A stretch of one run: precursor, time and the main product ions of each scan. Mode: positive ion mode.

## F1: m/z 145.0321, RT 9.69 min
> 60.9864:19
> 62.9824:20
> 78.9975:29
> 80.9928:30
> 99.0042:30
> 100.9990:20
> 104.0087:17
> 106.0046:32
> 122.0201:40
> 124.0152:100

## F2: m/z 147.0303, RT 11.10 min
> 60.9868:19
> 62.9820:22
> 78.9970:13
> 80.9933:29
> 97.0080:14
> 99.0042:22
> 100.9994:17
> 106.0048:33
> 122.0195:21
> 124.0153:100

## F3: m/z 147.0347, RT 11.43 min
> 60.9863:22
> 62.9817:22
> 78.9972:19
> 80.9927:33
> 82.9882:19
> 99.0033:36
> 100.9990:20
> 106.0047:24
> 122.0193:17
> 124.0152:100

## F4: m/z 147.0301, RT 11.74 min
> 60.9862:25
> 62.9822:14
> 78.9975:20
> 80.9927:35
> 82.9881:13
> 99.0037:25
> 100.9993:22
> 106.0046:31
> 122.0197:20
> 124.0153:100

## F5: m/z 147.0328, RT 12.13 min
> 60.9866:20
> 62.9819:15
> 78.9973:23
> 80.9927:34
> 82.9886:15
> 99.0039:25
> 100.9990:20
> 106.0044:36
> 122.0197:20
> 124.0154:100

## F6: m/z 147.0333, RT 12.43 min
> 60.9865:24
> 62.9821:20
> 78.9977:17
> 80.9925:34
> 82.9883:14
> 99.0037:23
> 100.9992:18
> 106.0047:24
> 122.0196:18
> 124.0149:100

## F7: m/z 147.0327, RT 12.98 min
> 60.9860:25
> 62.9820:16
> 64.9782:14
> 78.9969:14
> 80.9931:33
> 82.9882:18
> 99.0034:31
> 100.9989:21
> 106.0049:38
> 124.0154:100

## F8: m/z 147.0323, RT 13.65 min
> 60.9866:18
> 62.9291:15
> 64.9778:19
> 78.9971:20
> 80.9927:31
> 82.9885:15
> 99.0036:33
> 100.9990:24
> 106.0046:33
> 124.0154:100

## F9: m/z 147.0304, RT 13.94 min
> 60.9864:25
> 62.9291:21
> 62.9820:18
> 78.9974:22
> 80.9928:35
> 82.9890:18
> 99.0037:28
> 100.9991:26
> 106.0045:36
> 124.0153:100

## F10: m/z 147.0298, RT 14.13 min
> 60.9864:18
> 62.9290:19
> 64.9272:15
> 78.9972:15
> 80.9929:29
> 97.0078:15
> 99.0038:27
> 100.9989:23
> 106.0044:31
> 124.0153:100

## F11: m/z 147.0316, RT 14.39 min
> 60.9863:25
> 62.9290:24
> 64.9269:22
> 64.9777:19
> 78.9972:26
> 80.9925:39
> 99.0034:34
> 100.9991:23
> 106.0048:33
> 124.0155:100

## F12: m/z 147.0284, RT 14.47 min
> 60.9865:19
> 62.9288:19
> 62.9822:14
> 64.9272:14
> 80.9930:23
> 82.9882:14
> 99.0037:19
> 100.9990:19
> 106.0047:31
> 124.0150:100

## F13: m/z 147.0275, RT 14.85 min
> 60.9865:20
> 62.9292:18
> 64.9272:16
> 64.9781:13
> 78.9971:15
> 80.9927:30
> 99.0033:24
> 100.9998:19
> 106.0045:29
> 124.0153:100

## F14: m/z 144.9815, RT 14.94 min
> 60.9861:16
> 62.9291:43
> 62.9823:18
> 78.9972:17
> 80.9929:26
> 99.0032:25
> 100.9991:25
> 106.0045:29
> 122.0196:17
> 124.0149:100

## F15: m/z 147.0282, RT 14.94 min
> 60.9866:15
> 62.9291:22
> 62.9823:16
> 64.9270:15
> 64.9776:16
> 80.9925:24
> 99.0034:25
> 100.9993:20
> 106.0044:31
> 124.0154:100

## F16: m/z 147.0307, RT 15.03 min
> 60.9863:18
> 62.9290:24
> 62.9819:15
> 78.9969:19
> 80.9929:22
> 82.9881:21
> 99.0036:17
> 100.9989:26
> 106.0043:33
> 124.0152:100

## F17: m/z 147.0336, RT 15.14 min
> 60.9865:24
> 62.9292:16
> 62.9821:17
> 78.9970:18
> 80.9926:27
> 82.9883:17
> 99.0034:20
> 100.9989:31
> 106.0042:39
> 124.0152:100

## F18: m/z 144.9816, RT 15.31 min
> 60.9864:18
> 62.9289:46
> 62.9822:20
> 64.9271:20
> 78.9968:25
> 80.9925:24
> 100.9996:23
> 106.0044:32
> 121.9664:27
> 124.0154:100

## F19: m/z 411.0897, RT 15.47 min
> 411.0940:100

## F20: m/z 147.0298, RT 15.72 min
> 60.9865:18
> 62.9290:21
> 64.9275:23
> 78.9972:15
> 80.9926:23
> 82.9883:18
> 99.0036:21
> 100.9988:24
> 106.0043:31
> 124.0151:100

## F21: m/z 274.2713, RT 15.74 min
> 57.0703:11
> 70.0651:15
> 88.0761:11
> 106.0865:5
> 274.2742:100

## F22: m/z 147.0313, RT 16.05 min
> 62.9289:26
> 62.9822:15
> 64.9271:26
> 64.9776:15
> 80.9925:22
> 99.0032:24
> 100.9993:18
> 106.0043:26
> 121.9664:18
> 124.0151:100

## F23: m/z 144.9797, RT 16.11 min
> 60.9867:18
> 62.9289:61
> 64.9274:22
> 64.9776:15
> 78.9974:15
> 80.9927:25
> 99.0032:22
> 106.0044:35
> 121.9662:28
> 124.0150:100

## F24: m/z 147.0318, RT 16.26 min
> 60.9867:18
> 62.9289:28
> 62.9822:18
> 64.9277:27
> 80.9926:23
> 99.0031:24
> 100.9995:21
> 106.0047:33
> 123.9645:18
> 124.0152:100

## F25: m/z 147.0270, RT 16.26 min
> 60.9864:18
> 62.9290:32
> 62.9815:16
> 64.9272:26
> 64.9778:18
> 80.9926:24
> 99.0030:19
> 100.9986:21
> 106.0043:33
> 124.0151:100

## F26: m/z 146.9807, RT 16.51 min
> 60.9863:19
> 62.9289:45
> 62.9820:22
> 64.9274:24
> 80.9925:31
> 82.9886:20
> 99.0029:32
> 100.9988:23
> 106.0043:36
> 124.0151:100

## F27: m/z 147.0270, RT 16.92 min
> 60.9862:15
> 62.9287:27
> 64.9273:35
> 78.9970:15
> 80.9924:24
> 99.0032:27
> 100.9986:20
> 106.0043:31
> 121.9662:17
> 124.0153:100

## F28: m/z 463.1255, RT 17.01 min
> 73.0470:45
> 207.0326:40
> 223.0639:100
> 224.0648:20
> 225.0433:79
> 281.0516:41
> 297.0824:38
> 299.0619:75
> 300.0634:19
> 355.0716:20

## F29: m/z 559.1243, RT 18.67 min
> 73.0467:3
> 223.0647:2
> 224.0638:1
> 225.0613:2
> 283.0485:1
> 301.0597:1
> 357.0659:2
> 373.1004:3
> 374.0980:2
> 559.1313:100

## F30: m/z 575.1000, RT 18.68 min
> 575.1057:100
> 575.5063:6

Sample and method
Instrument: impact II
Method: reversed-phase, positive mode
Run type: standard
Dose: Low concentration
Material: standard mixture of 134 endogenous metabolites
Project: MetaboLights MTBLS1572 - GNPS Comparison of Full-Scan, Data-Dependent, and Data-Independent Acquisition Modes in Liquid Chromatography-Mass Spectrometry Based Untargeted Metabolomics.
Repository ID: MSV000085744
